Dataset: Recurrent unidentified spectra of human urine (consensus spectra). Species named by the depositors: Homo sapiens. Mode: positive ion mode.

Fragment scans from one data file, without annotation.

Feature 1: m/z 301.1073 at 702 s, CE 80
	56.9649 = 1000
	93.9462 = 64
	97.9677 = 56
	111.9566 = 56
	115.9783 = 77
	129.9825 = 44
	133.0173 = 68
	133.9888 = 71
	163.0279 = 56

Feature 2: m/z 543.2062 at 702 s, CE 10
	98.9687 = 11
	115.9905 = 8
	148.0607 = 108
	152.9102 = 12
	160.9356 = 11
	177.7952 = 10
	178.2273 = 29
	201.1208 = 12
	226.8875 = 10
	237.0497 = 12
	283.0815 = 13
	285.7456 = 7
	350.9152 = 11
	361.0264 = 12
	383.9751 = 10
	388.8599 = 11
	416.1170 = 11
	455.6791 = 12
	469.6797 = 74
	470.1818 = 27
	488.4036 = 12
	506.8013 = 10
	506.8413 = 12
	508.2708 = 12
	519.8430 = 11
	543.2057 = 1000

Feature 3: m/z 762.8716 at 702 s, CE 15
	70.0653 = 139
	112.8582 = 47
	132.8521 = 52
	178.2247 = 101
	183.2171 = 58
	194.2257 = 58
	203.1038 = 54
	244.8190 = 51
	254.1501 = 73
	268.1296 = 63
	300.1563 = 1000
	301.1579 = 77
	357.1782 = 74
	367.1982 = 121
	389.8646 = 60
	391.0637 = 53
	417.1082 = 204
	424.2194 = 753
	425.2234 = 99
	426.0607 = 57
	470.2257 = 156
	521.2733 = 222
	567.2781 = 192
	644.2585 = 63
	691.3385 = 63

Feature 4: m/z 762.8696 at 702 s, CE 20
	70.0653 = 297
	203.1029 = 87
	254.1504 = 44
	268.1292 = 105
	300.1556 = 1000
	301.1584 = 89
	325.1499 = 42
	357.1776 = 48
	367.1989 = 64
	396.2237 = 74
	424.2193 = 471
	425.2239 = 77
	470.2252 = 170
	521.2728 = 147
	567.2789 = 100

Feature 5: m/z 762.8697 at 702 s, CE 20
	70.0653 = 211
	203.1025 = 139
	225.9601 = 41
	254.1496 = 40
	268.1294 = 103
	282.1430 = 41
	292.7781 = 42
	300.1555 = 1000
	301.1592 = 51
	325.1519 = 56
	357.1758 = 56
	367.1978 = 93
	396.2246 = 58
	424.2194 = 427
	425.2229 = 76
	438.1935 = 41
	470.2253 = 151
	471.2267 = 41
	521.2722 = 127
	529.9826 = 40
	567.2780 = 154

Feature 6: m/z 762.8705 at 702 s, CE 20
	70.0654 = 270
	155.0816 = 43
	178.2260 = 48
	203.1027 = 140
	232.0916 = 44
	254.1501 = 43
	268.1295 = 146
	289.2012 = 40
	300.1556 = 1000
	301.1595 = 135
	357.1772 = 55
	367.1982 = 84
	396.2263 = 48
	417.1081 = 56
	420.4329 = 41
	424.2197 = 507
	425.2229 = 46
	470.1876 = 45
	470.2242 = 142
	521.2742 = 174
	522.2748 = 45
	567.2776 = 157
	753.4601 = 46

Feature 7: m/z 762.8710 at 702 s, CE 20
	70.0653 = 330
	203.1030 = 159
	254.1503 = 46
	268.1295 = 121
	300.1555 = 1000
	301.1589 = 139
	325.1512 = 59
	367.1982 = 94
	396.2243 = 48
	424.2193 = 415
	425.2223 = 93
	470.2244 = 162
	521.2719 = 153
	567.2780 = 102

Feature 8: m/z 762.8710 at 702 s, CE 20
	70.0653 = 296
	203.1024 = 129
	268.1294 = 92
	300.1556 = 1000
	301.1587 = 118
	316.1509 = 45
	367.1980 = 81
	396.2234 = 55
	424.2192 = 370
	425.2225 = 68
	470.2251 = 111
	521.2723 = 128
	522.2767 = 46
	535.2519 = 55
	567.2780 = 107

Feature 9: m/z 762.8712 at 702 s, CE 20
	70.0653 = 283
	81.8888 = 40
	203.1024 = 105
	254.1499 = 65
	268.1289 = 133
	272.8869 = 43
	300.1555 = 1000
	301.1588 = 73
	358.7260 = 49
	367.1984 = 67
	396.2229 = 62
	410.6826 = 44
	422.1775 = 43
	424.2197 = 389
	425.2202 = 57
	443.2902 = 48
	455.2366 = 41
	470.2238 = 133
	503.8411 = 45
	521.2722 = 175
	522.2743 = 78
	535.2458 = 49
	539.5571 = 45
	567.2766 = 117
	607.0048 = 61
	682.0847 = 48
	719.8909 = 42

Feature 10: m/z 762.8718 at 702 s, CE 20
	70.0654 = 277
	203.1028 = 102
	254.1499 = 50
	268.1297 = 129
	270.9946 = 40
	282.1454 = 52
	300.1556 = 1000
	301.1586 = 63
	301.6923 = 40
	357.1761 = 45
	367.1990 = 50
	424.2193 = 519
	425.2225 = 53
	438.1956 = 40
	470.2248 = 151
	521.2722 = 135
	567.2764 = 88

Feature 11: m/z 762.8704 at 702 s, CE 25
	53.9147 = 45
	70.0653 = 595
	79.9640 = 55
	89.9783 = 56
	171.9593 = 62
	178.2251 = 190
	202.9956 = 62
	203.1026 = 185
	268.1294 = 179
	300.1553 = 1000
	301.1590 = 63
	322.9162 = 62
	326.6864 = 52
	367.1977 = 63
	396.2240 = 73
	424.2173 = 302
	470.2248 = 207
	481.8228 = 59
	521.2712 = 79
	524.5634 = 52
	525.4115 = 59
	567.2772 = 116
	622.3647 = 65
	650.9160 = 60
	702.2021 = 57

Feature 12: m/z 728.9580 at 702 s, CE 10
	167.0338 = 54
	178.2250 = 49
	204.0864 = 43
	256.0811 = 51
	274.0923 = 1000
	275.0956 = 59
	292.1027 = 435
	293.1064 = 49
	535.2266 = 48
	631.9282 = 66
	632.2602 = 65
	728.9587 = 91

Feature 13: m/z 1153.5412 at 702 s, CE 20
	57.9697 = 63
	84.0645 = 60
	99.9322 = 64
	106.9151 = 64
	145.8920 = 67
	178.2276 = 222
	188.1037 = 66
	216.0983 = 332
	255.1096 = 101
	273.1203 = 243
	286.1768 = 299
	306.8376 = 61
	316.6992 = 66
	326.1459 = 93
	344.1560 = 323
	381.2133 = 128
	387.0736 = 60
	456.2461 = 1000
	457.2490 = 126
	501.9735 = 61
	722.0093 = 56
	737.9604 = 61
	754.7486 = 59
	935.8419 = 57
	1077.3936 = 73
	1097.5060 = 61
	1101.4552 = 61
	1136.7615 = 56

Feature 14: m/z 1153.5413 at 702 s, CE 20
	178.2254 = 64
	188.1029 = 99
	216.0983 = 332
	217.1015 = 58
	255.1089 = 64
	273.1202 = 281
	286.1768 = 277
	287.1792 = 40
	316.1609 = 60
	326.1464 = 67
	344.1570 = 496
	353.2185 = 91
	381.2139 = 178
	456.2458 = 1000
	457.2495 = 152

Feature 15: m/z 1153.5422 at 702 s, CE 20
	100.8923 = 54
	106.8476 = 56
	136.9291 = 48
	188.1031 = 105
	199.0714 = 58
	216.0983 = 418
	225.1653 = 60
	273.1198 = 222
	286.1766 = 303
	316.1624 = 70
	326.1460 = 71
	344.1574 = 468
	353.2180 = 97
	381.2131 = 147
	400.8391 = 67
	434.9593 = 55
	456.2460 = 1000
	457.2496 = 190
	487.3293 = 74
	609.4712 = 61
	809.8502 = 60
	823.3220 = 75
	826.8521 = 58
	863.3351 = 59
	943.2999 = 58
	972.3535 = 68
	1059.4413 = 62

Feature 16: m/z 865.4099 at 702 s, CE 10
	129.0283 = 50
	167.8922 = 57
	216.0980 = 164
	248.7378 = 58
	286.1758 = 88
	286.8165 = 45
	290.1387 = 83
	328.1450 = 50
	342.0898 = 47
	344.1576 = 277
	345.1599 = 72
	381.2138 = 118
	427.7282 = 67
	456.2455 = 1000
	457.2488 = 244
	557.6721 = 66
	629.1175 = 59
	748.9622 = 66
	796.9426 = 61
	827.8355 = 55

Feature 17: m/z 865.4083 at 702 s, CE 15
	188.1035 = 62
	216.0983 = 226
	273.1194 = 63
	286.1763 = 145
	316.1615 = 43
	326.1456 = 48
	344.1574 = 401
	353.2187 = 56
	381.2134 = 88
	456.2460 = 1000
	457.2496 = 161

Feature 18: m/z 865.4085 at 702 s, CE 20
	70.0652 = 54
	188.1031 = 127
	216.0983 = 410
	255.1091 = 75
	268.1292 = 51
	273.1197 = 234
	286.1761 = 216
	326.1465 = 49
	339.1674 = 65
	344.1569 = 409
	345.1596 = 43
	353.2193 = 134
	381.2133 = 157
	456.2461 = 1000
	457.2490 = 218

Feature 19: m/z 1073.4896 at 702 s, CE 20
	86.0601 = 60
	185.9137 = 45
	186.0763 = 56
	189.0872 = 1000
	204.0868 = 134
	274.0923 = 201
	292.1027 = 48

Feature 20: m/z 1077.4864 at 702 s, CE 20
	86.0602 = 59
	99.1085 = 45
	189.0871 = 1000
	190.0901 = 83
	278.9938 = 45
	471.0821 = 40
	484.9581 = 42
	509.0778 = 45
	559.9089 = 43
	565.1692 = 44
	719.5995 = 42
	840.3743 = 43
	1028.5889 = 45

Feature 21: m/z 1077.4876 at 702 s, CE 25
	86.0600 = 122
	189.0871 = 1000

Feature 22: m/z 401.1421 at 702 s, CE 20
	225.1099 = 1000
	401.1423 = 253

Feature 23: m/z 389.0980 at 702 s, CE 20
	239.0334 = 428
	240.0367 = 43
	257.0440 = 58
	314.0657 = 1000
	315.0691 = 116
	331.0670 = 50

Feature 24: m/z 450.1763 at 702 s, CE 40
	199.0757 = 1000
	213.0915 = 116
	274.1081 = 43
	274.1443 = 49

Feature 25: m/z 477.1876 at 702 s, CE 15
	182.0967 = 1000
	301.1550 = 135
	477.1873 = 182

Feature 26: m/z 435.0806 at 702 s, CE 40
	120.0811 = 59
	143.0005 = 52
	155.0704 = 48
	170.9954 = 691
	178.2283 = 69
	189.0060 = 1000
	199.0019 = 42
	203.0220 = 43
	225.0426 = 62
	259.0469 = 47
	267.0594 = 64
	271.0478 = 60
	361.0324 = 48

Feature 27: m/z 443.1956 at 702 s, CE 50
	56.9648 = 66
	127.0067 = 88
	145.0173 = 329
	153.0224 = 81
	163.0278 = 264
	171.0329 = 637
	189.0435 = 1000
	207.0540 = 278
	241.0748 = 623
	259.0853 = 740

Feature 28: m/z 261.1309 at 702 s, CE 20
	261.1313 = 1000

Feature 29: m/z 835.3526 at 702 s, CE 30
	429.1707 = 1000

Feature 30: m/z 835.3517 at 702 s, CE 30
	429.1705 = 1000

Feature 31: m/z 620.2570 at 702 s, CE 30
	176.0708 = 75
	209.1286 = 80
	352.1031 = 60
	384.1924 = 1000
	560.2252 = 96

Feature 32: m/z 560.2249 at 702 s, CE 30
	176.0710 = 98
	384.1924 = 1000
	440.1005 = 76

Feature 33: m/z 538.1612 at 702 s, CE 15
	404.1027 = 76
	538.1606 = 1000

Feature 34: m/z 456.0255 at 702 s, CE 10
	196.0598 = 14
	366.9953 = 5
	437.0541 = 6
	456.0253 = 1000

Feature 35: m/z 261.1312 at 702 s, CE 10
	261.1311 = 1000
	261.1889 = 10

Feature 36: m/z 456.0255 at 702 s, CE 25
	121.0275 = 1000
	150.0542 = 144
	178.0492 = 336
	196.0597 = 578
	234.9925 = 169
	261.9798 = 108
	278.9823 = 107
	279.9903 = 67
	311.0240 = 76
	317.9934 = 66
	337.0033 = 263
	337.0270 = 155
	338.0094 = 102
	338.0340 = 88
	339.0181 = 67
	347.0116 = 59
	355.0139 = 434
	356.0161 = 70
	357.0290 = 66
	364.9982 = 69
	373.0246 = 118
	380.9929 = 72
	382.0249 = 62
	383.0083 = 140
	399.0038 = 63
	401.0186 = 69
	410.0198 = 76
	456.0255 = 509

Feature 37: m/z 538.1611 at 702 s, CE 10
	404.1014 = 6
	538.1608 = 1000

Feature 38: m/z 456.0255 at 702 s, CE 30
	121.0276 = 1000
	122.0310 = 47
	150.0543 = 125
	178.0492 = 158
	196.0598 = 174
	234.9926 = 157
	261.9798 = 127
	262.9883 = 46
	278.9823 = 42
	297.9925 = 54
	311.0241 = 59
	325.0036 = 42
	337.0033 = 144
	337.0271 = 116
	338.0100 = 94
	338.0337 = 50
	339.0179 = 43
	347.0116 = 42
	355.0139 = 155
	383.0086 = 48
	456.0254 = 45

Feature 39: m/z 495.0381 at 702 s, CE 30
	206.0121 = 96
	208.0277 = 94
	224.0226 = 64
	226.0383 = 43
	234.0070 = 108
	252.0176 = 295
	270.0282 = 86
	295.0599 = 57
	299.9846 = 238
	317.9953 = 1000
	318.9984 = 68
	336.0058 = 131
	371.0913 = 90
	415.0811 = 208

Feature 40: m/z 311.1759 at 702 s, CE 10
	311.1480 = 6
	311.1758 = 1000

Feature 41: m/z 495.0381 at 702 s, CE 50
	56.9643 = 66
	97.9908 = 445
	116.0014 = 913
	134.0120 = 537
	150.0069 = 81
	176.0015 = 230
	190.0172 = 257
	194.0121 = 336
	205.0043 = 68
	206.0121 = 1000
	208.0277 = 716
	215.9964 = 119
	223.0149 = 522
	224.0227 = 477
	226.0383 = 289
	234.0070 = 418
	236.0227 = 67
	238.0383 = 915
	239.0419 = 58
	241.0254 = 723
	242.0330 = 118
	252.0176 = 354
	256.0489 = 313
	259.0361 = 70
	270.0283 = 60
	295.0599 = 163
	299.9848 = 91
	317.9953 = 380

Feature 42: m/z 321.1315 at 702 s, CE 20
	164.0788 = 8
	172.9903 = 34
	190.0035 = 12
	191.0006 = 40
	207.0542 = 13
	225.1123 = 6
	233.0699 = 62
	251.0801 = 7
	252.0316 = 9
	259.0852 = 10
	261.0488 = 32
	277.0958 = 111
	279.0592 = 9
	280.0270 = 8
	285.0986 = 32
	298.0375 = 24
	303.1417 = 11
	318.9912 = 6
	321.1322 = 1000

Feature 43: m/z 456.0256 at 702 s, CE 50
	121.0278 = 1000
	122.0311 = 45
	206.9740 = 152
	208.9897 = 60
	222.9927 = 46
	224.9847 = 70
	234.9930 = 47
	236.0006 = 144

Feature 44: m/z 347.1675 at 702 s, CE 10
	306.0018 = 34
	347.1675 = 1000

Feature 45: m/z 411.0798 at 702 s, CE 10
	252.0174 = 5
	294.0281 = 10
	310.0683 = 41
	336.0476 = 96
	337.0510 = 12
	350.0182 = 7
	366.0816 = 7
	370.0013 = 44
	371.0042 = 7
	388.0342 = 6
	411.0798 = 1000

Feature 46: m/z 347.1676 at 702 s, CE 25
	60.0800 = 6
	85.0277 = 7
	95.0848 = 7
	226.0447 = 35
	240.1308 = 6
	241.1329 = 15
	306.0019 = 6
	347.1675 = 1000

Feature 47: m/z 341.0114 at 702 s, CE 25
	206.0121 = 198
	224.0227 = 161
	238.0384 = 85
	242.0333 = 70
	256.0490 = 43
	299.9847 = 158
	317.9954 = 1000
	318.9986 = 64
	336.0060 = 213

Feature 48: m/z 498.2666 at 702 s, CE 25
	114.0664 = 1000

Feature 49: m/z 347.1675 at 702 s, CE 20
	226.0447 = 25
	241.1329 = 6
	306.0016 = 19
	347.1675 = 1000

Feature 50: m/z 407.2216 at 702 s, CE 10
	406.9911 = 6
	407.1897 = 50
	407.2212 = 1000

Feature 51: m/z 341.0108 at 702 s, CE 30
	97.9907 = 87
	116.0012 = 129
	134.0118 = 91
	206.0117 = 602
	224.0223 = 466
	238.0379 = 361
	241.0251 = 82
	242.0329 = 162
	256.0485 = 155
	299.9841 = 152
	317.9947 = 1000
	336.0052 = 245
